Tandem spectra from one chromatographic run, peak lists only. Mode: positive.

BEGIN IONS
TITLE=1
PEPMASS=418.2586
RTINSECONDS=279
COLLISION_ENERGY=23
56.0002 696
228.9705 782
230.8182 714
242.1838 934
244.9008 872
245.8159 908
275.1989 716
301.9162 723
309.2781 822
363.1713 999
END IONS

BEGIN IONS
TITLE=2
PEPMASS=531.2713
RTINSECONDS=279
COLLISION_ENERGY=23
59.0444 46
78.0723 52
93.0217 50
132.8759 56
144.0490 51
206.1889 49
206.2011 46
523.9277 50
531.2715 999
END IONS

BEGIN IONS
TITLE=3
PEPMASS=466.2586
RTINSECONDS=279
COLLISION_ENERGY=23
74.9866 792
80.9473 611
88.9781 999
92.8676 721
END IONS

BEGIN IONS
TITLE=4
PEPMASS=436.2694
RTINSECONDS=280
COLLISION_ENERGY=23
64.0892 603
88.9786 704
150.9083 581
206.8834 562
228.9667 999
END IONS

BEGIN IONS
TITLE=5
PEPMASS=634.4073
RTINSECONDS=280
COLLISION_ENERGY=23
184.0736 999
228.9682 41
634.4088 381
END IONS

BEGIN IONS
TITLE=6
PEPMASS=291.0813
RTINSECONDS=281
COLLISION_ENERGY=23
57.9651 530
86.0026 531
100.9980 564
228.9685 999
249.1856 639
END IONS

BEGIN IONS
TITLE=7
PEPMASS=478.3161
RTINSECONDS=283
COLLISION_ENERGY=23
67.9017 669
90.8974 708
159.0452 779
182.1108 690
228.9669 999
242.2033 809
314.7405 732
366.7785 681
END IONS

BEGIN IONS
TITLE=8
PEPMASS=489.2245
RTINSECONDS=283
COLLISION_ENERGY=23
110.0080 21
125.9509 20
128.0600 23
195.8137 21
199.0173 22
202.8390 23
397.4091 23
400.9828 28
454.0471 24
489.2253 999
END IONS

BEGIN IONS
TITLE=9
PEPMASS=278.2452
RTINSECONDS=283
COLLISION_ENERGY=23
78.0136 102
125.0023 106
278.2454 999
END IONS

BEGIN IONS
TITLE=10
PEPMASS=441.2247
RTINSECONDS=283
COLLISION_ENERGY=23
89.0599 17
95.1114 16
132.0835 15
194.0327 14
196.9539 14
260.1721 14
322.3080 16
441.2245 999
END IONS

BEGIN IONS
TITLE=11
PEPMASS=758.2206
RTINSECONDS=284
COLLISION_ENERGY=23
149.0452 114
221.0847 201
239.0952 201
281.0508 360
299.0616 999
355.0706 444
359.0282 324
415.0363 385
429.0887 690
503.1075 559
END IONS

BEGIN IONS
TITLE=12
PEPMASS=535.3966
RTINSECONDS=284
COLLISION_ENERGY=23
138.0305 26
184.0733 32
228.9660 40
245.9207 26
272.7038 31
373.6737 26
415.0349 27
465.0049 25
493.2570 32
535.3963 999
END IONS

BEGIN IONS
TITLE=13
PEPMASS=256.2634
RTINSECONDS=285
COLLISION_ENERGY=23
256.2632 999
END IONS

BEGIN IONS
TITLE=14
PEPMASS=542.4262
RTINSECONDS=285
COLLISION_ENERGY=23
59.9138 464
67.0308 551
89.0598 773
133.0862 999
134.8903 462
202.0894 887
287.2596 532
460.9909 557
525.3981 690
535.6152 486
END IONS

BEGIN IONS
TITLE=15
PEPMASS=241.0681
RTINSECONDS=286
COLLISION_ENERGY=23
114.8440 138
202.0895 300
205.7665 156
229.2664 157
241.0680 999
END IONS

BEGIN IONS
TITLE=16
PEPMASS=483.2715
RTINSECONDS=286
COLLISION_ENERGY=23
202.0895 999
228.9612 656
228.9732 630
327.2020 490
467.3566 797
END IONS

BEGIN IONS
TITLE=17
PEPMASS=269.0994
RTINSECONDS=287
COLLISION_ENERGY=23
269.0991 999
END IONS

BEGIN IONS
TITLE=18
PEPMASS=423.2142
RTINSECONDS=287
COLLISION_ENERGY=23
58.8994 27
72.0247 24
115.0652 22
137.0967 21
173.8329 25
228.9619 36
230.1964 21
278.8276 20
336.9614 20
423.2135 999
END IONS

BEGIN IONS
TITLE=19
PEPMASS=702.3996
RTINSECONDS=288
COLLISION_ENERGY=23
89.0599 759
108.0920 584
109.0586 627
133.0858 947
184.0733 999
228.9650 635
239.9881 591
271.8807 560
322.6758 665
503.3045 722
END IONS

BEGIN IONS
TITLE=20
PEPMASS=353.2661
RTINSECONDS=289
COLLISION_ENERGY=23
58.9475 53
175.7828 54
350.9669 57
353.2654 999
END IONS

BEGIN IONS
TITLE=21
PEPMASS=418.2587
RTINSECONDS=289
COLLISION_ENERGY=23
110.1227 464
127.1557 518
228.9668 999
237.2416 406
280.7973 436
412.1610 478
END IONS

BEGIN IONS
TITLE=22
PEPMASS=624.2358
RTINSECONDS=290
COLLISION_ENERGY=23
87.0300 106
93.9846 99
184.0733 999
416.9045 104
END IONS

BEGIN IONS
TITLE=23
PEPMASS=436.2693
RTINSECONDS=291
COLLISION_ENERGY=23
133.1315 904
140.8855 855
177.8626 888
274.9278 918
383.2762 999
END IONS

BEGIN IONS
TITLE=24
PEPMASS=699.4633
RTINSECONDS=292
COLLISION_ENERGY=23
184.0732 999
185.0764 104
202.0895 162
239.0959 97
248.7817 93
382.1049 106
382.6619 97
490.2668 107
657.4213 96
665.4557 712
END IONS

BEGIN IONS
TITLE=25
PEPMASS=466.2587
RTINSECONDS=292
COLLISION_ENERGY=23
88.9782 999
89.0050 809
91.1025 839
239.8027 824
END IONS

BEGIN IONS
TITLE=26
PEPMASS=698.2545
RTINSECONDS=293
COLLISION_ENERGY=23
184.0733 999
222.0893 49
228.9675 55
341.1222 58
369.1222 39
537.3413 98
550.3504 62
639.3612 70
649.4316 70
664.4528 511
END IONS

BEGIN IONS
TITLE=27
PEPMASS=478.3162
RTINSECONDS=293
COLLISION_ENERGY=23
89.0452 455
202.0894 999
228.9701 661
269.0234 472
308.3042 505
349.4170 522
410.1943 437
447.4636 437
460.0256 481
462.0677 636
END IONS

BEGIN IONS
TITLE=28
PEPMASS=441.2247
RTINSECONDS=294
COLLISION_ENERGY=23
66.8971 13
88.9778 16
98.9407 16
134.0230 13
404.0788 13
407.2059 17
428.5219 13
441.2243 999
END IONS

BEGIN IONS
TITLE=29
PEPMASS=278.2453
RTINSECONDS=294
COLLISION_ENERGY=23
114.1224 132
124.1656 135
177.9065 118
202.0895 220
256.9816 115
278.2434 999
END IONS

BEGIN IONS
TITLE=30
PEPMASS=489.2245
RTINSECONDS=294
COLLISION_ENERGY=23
88.9779 26
99.0820 24
385.3075 20
386.7153 21
474.4984 26
475.3474 25
489.2254 999
END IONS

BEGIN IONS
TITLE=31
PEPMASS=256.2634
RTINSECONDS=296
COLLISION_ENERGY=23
202.0774 5
256.2634 999
END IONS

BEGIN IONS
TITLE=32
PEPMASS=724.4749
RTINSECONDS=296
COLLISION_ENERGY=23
88.9782 43
145.0603 45
184.0736 999
469.5070 41
563.3609 117
601.7247 41
624.3323 38
647.4537 68
675.4437 74
690.4701 389
END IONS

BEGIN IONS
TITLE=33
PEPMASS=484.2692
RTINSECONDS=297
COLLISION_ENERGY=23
66.9902 102
104.1070 93
138.0946 94
239.1689 148
324.8262 96
484.2735 999
END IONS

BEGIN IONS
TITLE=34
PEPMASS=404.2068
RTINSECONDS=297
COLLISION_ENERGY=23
80.2213 637
82.6302 624
102.8139 639
112.6263 653
116.4220 671
228.9701 999
290.5266 717
300.3102 663
390.9490 684
397.5435 772
END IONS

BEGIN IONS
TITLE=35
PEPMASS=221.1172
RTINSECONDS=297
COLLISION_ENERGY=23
53.2521 32
72.5085 29
90.9767 90
94.5403 36
100.4234 31
221.1172 999
END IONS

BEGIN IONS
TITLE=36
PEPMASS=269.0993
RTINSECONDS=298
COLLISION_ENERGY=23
201.0695 7
248.1786 8
269.0994 999
END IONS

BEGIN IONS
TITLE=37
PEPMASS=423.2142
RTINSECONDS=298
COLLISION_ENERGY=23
206.1528 23
314.1417 22
401.1366 27
423.2141 999
END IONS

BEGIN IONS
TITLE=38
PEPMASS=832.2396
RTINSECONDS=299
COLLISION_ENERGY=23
184.0734 88
221.0848 118
228.9651 124
239.0954 140
281.0511 168
299.0621 257
355.0696 999
429.0912 120
503.1075 90
759.7643 84
END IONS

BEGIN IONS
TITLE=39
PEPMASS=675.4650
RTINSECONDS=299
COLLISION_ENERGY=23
184.0733 999
202.0895 53
222.0902 30
END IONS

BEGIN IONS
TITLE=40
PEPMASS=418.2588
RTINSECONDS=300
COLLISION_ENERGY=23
101.0352 663
143.0873 789
157.9857 688
179.9749 619
184.9696 634
213.7583 673
228.9612 999
363.1728 713
END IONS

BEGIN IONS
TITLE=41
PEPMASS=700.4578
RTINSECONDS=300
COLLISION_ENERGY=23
133.0861 55
184.0733 480
293.1201 124
379.9652 56
423.8732 53
441.1714 221
458.1901 66
459.1820 999
641.3690 73
700.4520 218
END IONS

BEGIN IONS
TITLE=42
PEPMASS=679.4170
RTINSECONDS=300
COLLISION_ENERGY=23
77.0001 16
102.0606 18
144.1208 18
157.1844 18
184.0734 151
185.0767 30
186.0775 31
345.8298 17
350.3055 20
679.4154 999
END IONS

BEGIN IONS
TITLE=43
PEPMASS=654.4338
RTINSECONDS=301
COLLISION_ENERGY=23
103.1168 193
179.0824 177
184.0732 999
202.0896 324
223.1895 173
228.9681 370
402.0468 210
407.1240 184
563.4805 207
622.4077 339
END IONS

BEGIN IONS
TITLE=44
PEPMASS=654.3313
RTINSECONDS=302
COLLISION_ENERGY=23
184.0736 999
254.8050 268
290.2944 265
344.4180 281
542.6265 344
622.4064 462
END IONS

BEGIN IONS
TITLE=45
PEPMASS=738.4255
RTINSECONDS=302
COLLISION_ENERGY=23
85.1011 48
102.1277 999
184.0738 69
202.0895 58
228.9635 39
392.4043 30
407.0589 30
END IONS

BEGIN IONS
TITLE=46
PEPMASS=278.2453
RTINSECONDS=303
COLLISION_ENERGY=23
56.9924 524
60.0433 637
138.0233 550
149.0236 746
160.0384 568
228.9636 999
244.0678 550
END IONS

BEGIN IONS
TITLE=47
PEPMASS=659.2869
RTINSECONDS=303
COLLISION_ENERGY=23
89.0595 21
91.1234 13
133.0859 16
228.9699 18
330.6567 14
391.1726 14
427.2466 13
458.5380 15
548.6489 17
659.2864 999
END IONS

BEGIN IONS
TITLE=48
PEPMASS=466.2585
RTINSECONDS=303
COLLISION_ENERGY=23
64.9901 908
212.8421 867
228.9653 999
462.8792 946
END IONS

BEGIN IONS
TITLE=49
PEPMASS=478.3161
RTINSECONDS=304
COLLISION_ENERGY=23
61.0012 936
65.9814 938
77.9984 926
175.0954 914
300.7010 999
347.6990 879
380.7434 955
END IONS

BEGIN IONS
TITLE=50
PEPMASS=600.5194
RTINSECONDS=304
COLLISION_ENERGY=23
133.0858 999
159.1695 634
177.1125 767
184.0734 999
209.9721 589
234.0128 563
284.2899 580
308.8549 596
473.9943 740
514.9080 624
END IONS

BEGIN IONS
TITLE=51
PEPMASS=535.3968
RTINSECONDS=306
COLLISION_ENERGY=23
369.3000 10
535.3964 999
END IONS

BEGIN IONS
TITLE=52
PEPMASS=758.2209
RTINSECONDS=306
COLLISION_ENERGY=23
184.0735 165
221.0843 265
239.0953 213
281.0507 515
299.0616 999
355.0694 516
359.0280 336
415.0364 465
429.0887 636
503.1069 541
END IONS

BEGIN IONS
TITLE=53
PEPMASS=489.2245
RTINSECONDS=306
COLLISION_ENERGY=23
148.9751 21
183.0650 21
300.1182 20
318.9912 23
409.4876 24
433.2522 35
452.1157 21
471.4046 25
489.2249 999
END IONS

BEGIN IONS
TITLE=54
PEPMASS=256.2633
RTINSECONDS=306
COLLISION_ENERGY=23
256.2630 999
END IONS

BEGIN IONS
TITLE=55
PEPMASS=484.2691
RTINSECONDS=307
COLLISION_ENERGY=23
65.9151 105
94.8724 99
98.9635 93
166.0365 81
170.0911 104
198.8087 94
232.1097 92
343.3105 98
467.3583 151
484.2745 999
END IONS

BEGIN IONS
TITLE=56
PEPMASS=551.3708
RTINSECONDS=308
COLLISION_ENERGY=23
148.1143 278
158.1801 288
184.0734 999
202.0895 486
213.1928 248
316.2698 246
END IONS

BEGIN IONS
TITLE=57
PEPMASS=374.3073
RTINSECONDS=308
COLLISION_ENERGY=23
55.0818 448
88.9781 535
202.0896 999
228.9605 719
325.1825 569
325.8723 520
364.7694 603
END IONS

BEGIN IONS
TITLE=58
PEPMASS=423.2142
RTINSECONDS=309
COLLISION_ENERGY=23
57.9939 19
107.1283 17
181.9179 19
183.8871 20
202.0660 37
417.0956 24
423.2139 999
END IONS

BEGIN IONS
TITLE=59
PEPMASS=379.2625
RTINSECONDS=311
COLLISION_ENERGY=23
61.9221 29
71.0872 27
202.0663 53
222.1520 28
228.9674 49
256.1477 32
379.2614 999
END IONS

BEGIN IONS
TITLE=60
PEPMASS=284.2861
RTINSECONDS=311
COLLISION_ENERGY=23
284.2947 999
END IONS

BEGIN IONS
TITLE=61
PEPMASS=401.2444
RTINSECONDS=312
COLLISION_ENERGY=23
68.0415 24
114.8749 21
146.8445 22
165.0196 23
228.9625 33
228.9743 25
268.2118 20
401.2447 999
END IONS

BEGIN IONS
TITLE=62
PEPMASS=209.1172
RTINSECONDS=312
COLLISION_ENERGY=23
135.0805 737
209.1173 999
END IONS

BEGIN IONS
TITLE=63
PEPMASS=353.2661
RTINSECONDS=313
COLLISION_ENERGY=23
228.9592 6
353.2660 999
END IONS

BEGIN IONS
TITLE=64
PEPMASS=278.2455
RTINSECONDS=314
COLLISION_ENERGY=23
63.9217 71
89.9733 81
107.0782 80
114.9575 83
139.9808 75
180.1871 85
228.9669 161
238.2933 85
278.2451 999
END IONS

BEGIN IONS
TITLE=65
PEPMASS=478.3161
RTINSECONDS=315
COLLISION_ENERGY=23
65.0589 516
67.9064 533
172.9991 512
228.9650 999
253.8593 526
269.1662 535
324.3974 554
459.8047 612
END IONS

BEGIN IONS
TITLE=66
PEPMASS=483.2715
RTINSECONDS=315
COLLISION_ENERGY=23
51.9996 30
164.2142 29
201.1487 33
228.9686 53
427.2838 112
483.2715 999
END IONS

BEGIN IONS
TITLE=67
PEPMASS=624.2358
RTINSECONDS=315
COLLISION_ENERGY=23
88.9782 443
120.8513 414
128.9084 415
184.0736 999
357.1539 460
391.2873 435
479.0342 367
522.2305 442
536.1688 378
608.7938 393
END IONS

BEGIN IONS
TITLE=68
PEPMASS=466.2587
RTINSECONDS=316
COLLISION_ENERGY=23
52.5180 880
58.1353 880
59.2135 887
67.0977 956
73.7595 941
85.3349 980
103.5864 999
105.3968 876
207.5660 857
315.6345 886
END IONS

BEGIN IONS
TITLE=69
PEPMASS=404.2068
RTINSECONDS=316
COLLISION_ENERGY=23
70.0202 854
87.7684 834
99.2379 954
107.1322 999
146.3089 858
151.6023 870
151.7485 994
323.5507 887
380.1821 950
END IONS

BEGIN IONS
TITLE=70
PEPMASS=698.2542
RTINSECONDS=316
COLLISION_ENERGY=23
82.4525 488
97.3789 493
100.0955 494
149.4275 562
184.0734 999
427.8985 530
END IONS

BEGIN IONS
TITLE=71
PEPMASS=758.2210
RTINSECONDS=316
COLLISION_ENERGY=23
184.0732 198
221.0847 170
239.0953 206
281.0507 371
299.0615 999
355.0698 443
359.0286 340
415.0365 328
429.0887 629
503.1073 524
END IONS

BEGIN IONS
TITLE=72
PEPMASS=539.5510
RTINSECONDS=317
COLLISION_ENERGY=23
62.0340 768
162.8227 775
244.9203 846
292.2909 797
327.2010 999
423.1837 914
END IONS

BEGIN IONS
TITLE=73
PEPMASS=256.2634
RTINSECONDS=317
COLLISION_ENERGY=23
256.2632 999
END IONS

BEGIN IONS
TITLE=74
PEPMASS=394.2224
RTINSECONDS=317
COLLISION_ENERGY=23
113.8945 838
157.0177 752
188.9458 790
228.9613 999
275.8827 794
327.7635 751
335.9031 738
348.8604 792
END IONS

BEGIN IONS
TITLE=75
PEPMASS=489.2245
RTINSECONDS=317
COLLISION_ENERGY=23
62.9441 22
74.0870 18
88.9781 28
250.9225 19
349.6502 20
400.9854 20
418.9977 27
433.2512 22
489.2254 999
END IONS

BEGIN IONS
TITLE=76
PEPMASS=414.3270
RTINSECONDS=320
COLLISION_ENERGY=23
202.0659 38
228.9691 30
266.1765 18
302.1440 23
398.2514 19
414.3267 999
END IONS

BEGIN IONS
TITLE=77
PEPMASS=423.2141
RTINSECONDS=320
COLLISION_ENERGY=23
51.0043 20
55.0853 19
91.8698 20
150.0225 20
176.1687 18
228.9702 18
287.2383 23
357.8949 20
402.8075 20
423.2136 999
END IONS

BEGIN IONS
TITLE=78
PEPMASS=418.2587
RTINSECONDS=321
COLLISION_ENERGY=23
63.1082 774
66.1225 867
83.5884 999
95.5743 975
112.7696 813
141.2727 939
158.4921 996
226.6443 784
251.5015 819
294.2183 889
END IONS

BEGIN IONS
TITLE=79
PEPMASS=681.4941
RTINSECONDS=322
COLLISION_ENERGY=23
147.9360 273
177.1129 427
184.0735 999
202.0894 447
504.2051 278
665.4258 308
END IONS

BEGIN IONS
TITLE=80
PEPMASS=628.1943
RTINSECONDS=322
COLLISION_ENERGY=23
80.9451 546
89.0597 681
114.0092 519
133.0856 999
139.0671 571
228.9670 737
280.7317 539
292.1748 515
298.7098 527
440.7044 550
END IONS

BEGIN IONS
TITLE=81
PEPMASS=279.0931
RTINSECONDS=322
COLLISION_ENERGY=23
54.0313 39
58.0005 43
149.0234 41
158.8519 37
194.1173 43
279.0932 999
END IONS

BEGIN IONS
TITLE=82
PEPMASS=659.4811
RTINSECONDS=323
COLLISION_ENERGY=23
163.0850 595
170.1346 722
177.1120 999
184.0732 695
193.0387 558
444.6916 702
END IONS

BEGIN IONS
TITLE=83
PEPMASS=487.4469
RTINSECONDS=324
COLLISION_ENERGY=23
88.9781 570
158.9311 429
202.0895 999
213.1332 489
215.8943 487
327.2654 476
444.9861 475
445.2682 953
469.1820 750
END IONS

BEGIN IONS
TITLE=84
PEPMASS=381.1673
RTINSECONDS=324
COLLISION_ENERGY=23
71.0042 22
85.9637 19
104.8778 19
222.8376 18
381.1672 999
END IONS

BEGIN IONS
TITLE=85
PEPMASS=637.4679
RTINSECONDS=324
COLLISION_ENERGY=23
133.0859 727
177.1124 439
184.0737 999
196.9495 316
201.0467 288
202.0893 584
221.1387 508
562.5645 272
605.7479 267
624.3091 267
END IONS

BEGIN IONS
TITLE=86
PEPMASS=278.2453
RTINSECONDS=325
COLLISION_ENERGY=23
60.9806 73
85.8868 67
125.8784 79
167.9343 65
204.8076 68
228.9684 121
278.2455 999
END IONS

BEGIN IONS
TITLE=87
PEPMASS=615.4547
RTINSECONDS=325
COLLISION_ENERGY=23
133.0862 999
177.1118 523
202.0894 591
290.8599 288
END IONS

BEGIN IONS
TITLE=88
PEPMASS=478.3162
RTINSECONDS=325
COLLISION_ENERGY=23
123.9760 772
209.0346 848
210.2163 856
228.9645 921
234.2635 999
276.1747 777
296.1263 788
END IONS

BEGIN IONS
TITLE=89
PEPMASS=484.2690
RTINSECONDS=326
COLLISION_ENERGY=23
89.0598 105
133.0859 108
228.9690 120
260.9269 88
428.2893 106
484.2755 999
END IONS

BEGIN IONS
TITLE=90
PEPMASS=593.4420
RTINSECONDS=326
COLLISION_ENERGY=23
133.0860 999
202.0894 473
221.9950 268
463.2820 298
529.8217 316
END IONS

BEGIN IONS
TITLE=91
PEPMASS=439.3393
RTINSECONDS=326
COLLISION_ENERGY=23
56.9831 26
75.0182 25
202.0775 167
231.8197 24
248.1780 29
309.7203 24
366.0868 25
371.1625 31
439.3397 999
END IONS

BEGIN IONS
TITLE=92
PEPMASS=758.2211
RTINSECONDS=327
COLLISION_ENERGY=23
184.0734 342
202.0779 319
239.0959 212
281.0510 427
299.0620 999
355.0704 453
359.0291 437
415.0364 491
429.0884 637
503.1074 623
END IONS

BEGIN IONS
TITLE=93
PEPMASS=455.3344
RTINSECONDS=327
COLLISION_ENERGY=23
144.0423 13
189.0082 10
198.0991 10
202.0777 75
378.7631 10
455.3347 999
END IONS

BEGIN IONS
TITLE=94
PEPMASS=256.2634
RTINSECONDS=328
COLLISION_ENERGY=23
256.2633 999
END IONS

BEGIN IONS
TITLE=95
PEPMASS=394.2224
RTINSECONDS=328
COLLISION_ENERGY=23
114.0925 999
175.0692 906
254.2446 866
264.8559 905
316.0765 797
349.1986 810
378.2237 866
END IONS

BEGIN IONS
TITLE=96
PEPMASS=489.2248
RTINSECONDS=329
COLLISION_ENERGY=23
80.9239 21
228.9703 17
235.0110 18
335.0074 20
418.9959 27
433.2503 32
442.2816 21
489.2256 999
END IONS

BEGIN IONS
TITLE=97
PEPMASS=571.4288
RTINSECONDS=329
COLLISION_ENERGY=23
133.0861 999
194.8960 794
198.2186 866
307.1500 858
337.1099 831
339.2604 821
342.2386 892
END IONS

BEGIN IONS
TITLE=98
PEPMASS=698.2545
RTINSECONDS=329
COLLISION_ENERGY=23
89.0598 153
91.0229 131
92.0953 122
184.0736 456
202.0777 999
233.0415 160
295.1040 230
301.8619 147
311.2945 539
451.8076 162
END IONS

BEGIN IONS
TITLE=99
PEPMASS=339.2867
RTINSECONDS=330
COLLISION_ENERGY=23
72.0339 7
74.0742 6
117.1102 7
253.1252 7
271.7267 6
322.3183 9
339.2870 999
END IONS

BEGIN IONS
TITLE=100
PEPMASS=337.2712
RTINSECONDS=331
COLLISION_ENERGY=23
291.8839 43
337.2713 999
END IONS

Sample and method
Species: Homo sapiens
Mass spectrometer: Thermo Orbitrap Exploris 240
Material: cultured fibroblast cells
Time: 72 hours post infection
Treatment: HCMV infection (TB40/E-GFP)
Strain: HFF-hTERT fibroblasts
This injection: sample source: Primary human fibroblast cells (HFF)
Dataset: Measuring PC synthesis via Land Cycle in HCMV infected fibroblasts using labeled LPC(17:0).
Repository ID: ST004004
